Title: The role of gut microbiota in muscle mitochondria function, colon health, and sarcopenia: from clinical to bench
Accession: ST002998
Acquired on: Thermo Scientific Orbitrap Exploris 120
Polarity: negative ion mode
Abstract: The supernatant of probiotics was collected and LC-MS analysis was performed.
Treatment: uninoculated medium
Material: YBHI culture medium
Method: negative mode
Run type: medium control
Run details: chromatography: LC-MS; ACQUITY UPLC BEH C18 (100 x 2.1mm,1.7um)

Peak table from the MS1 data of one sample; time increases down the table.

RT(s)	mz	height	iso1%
255	535.2	3.6e5	51
255	427.2	3.6e5	-
255	366.6	3.4e5	-
255	783.4	3.3e5	43
255	667.3	2.7e5	-
255	431.7	2.2e5	-
255	391.7	2.1e5	-
255	458.5	2.1e5	-
255	535.7	1.9e5	-
255	579.8	1.7e5	-
255	214.1	1.5e5	-
255	367.1	1.4e5	36
256	386.1	2.2e6	17
256	361.1	2.1e6	-
256	236.0	1.8e6	-
256	301.2	1.5e6	-
256	260.0	1.4e6	-
256	519.3	1.1e6	18
256	290.1	1.1e6	24
256	490.2	1.0e6	24
256	287.1	6.9e5	-
256	519.8	6.5e5	-
256	259.1	5.7e5	-
256	256.1	3.9e5	-
256	455.7	3.8e5	-
256	228.1	3.4e5	-
256	421.1	2.7e5	-
256	642.3	2.5e5	-
256	329.0	2.5e5	-
256	357.6	2.4e5	-
256	775.3	2.3e5	42
256	455.2	1.9e5	-
256	775.8	1.9e5	-
256	456.2	1.7e5	-
256	407.7	1.6e5	-
256	432.7	1.6e5	-
256	383.0	1.5e6	-
256	347.2	1.1e6	-
256	308.6	1.1e6	-
256	330.1	7.9e5	-
256	510.2	7.2e5	-
256	357.1	6.9e5	-
256	715.3	6.8e5	32
256	218.0	6.1e5	-
256	201.0	4.4e5	-
256	510.7	4.0e5	-
256	381.1	3.7e5	-
256	309.1	3.4e5	26
256	329.1	2.6e5	-
256	269.1	1.8e5	-
256	556.2	1.6e5	-
257	442.2	1.7e6	24
257	273.1	1.5e6	-
257	175.0	1.2e6	-
257	884.4	1.2e6	41
257	341.1	1.1e6	14
257	501.2	1.0e6	-
257	219.1	5.1e5	-
257	233.0	4.8e5	-
257	325.5	4.4e5	-
257	422.1	4.0e5	-
257	372.1	4.0e5	-
257	146.0	3.8e5	-
257	652.1	3.7e5	-
257	157.0	3.3e5	-
257	495.7	2.8e5	23
257	683.3	2.3e5	-
257	369.0	2.2e5	-
257	426.1	2.0e5	-
257	561.2	2.0e5	-
257	529.2	1.7e5	-
257	366.0	1.6e5	-
257	470.7	1.5e5	-
257	452.2	1.5e5	-
258	403.6	8.2e5	16
258	131.0	8.1e5	-
258	257.1	8.0e5	-
258	199.0	6.7e5	-
258	808.3	6.6e5	35
258	332.1	5.4e5	-
258	255.2	5.2e5	-
258	616.3	5.1e5	-
258	345.2	5.1e5	-
258	602.2	4.6e5	26
258	242.1	3.1e5	-
258	522.2	2.6e5	-
258	289.1	2.5e5	-
258	707.3	2.2e5	-
258	572.2	2.0e5	-
258	396.1	1.6e5	-
258	567.3	2.8e6	-
258	459.1	1.1e6	-
258	354.1	1.0e6	-
258	376.1	6.5e5	-
258	293.0	4.9e5	-
258	489.1	4.6e5	-
258	512.7	3.6e5	-
258	647.3	2.7e5	-
258	720.3	2.4e5	-
258	446.1	2.3e5	-
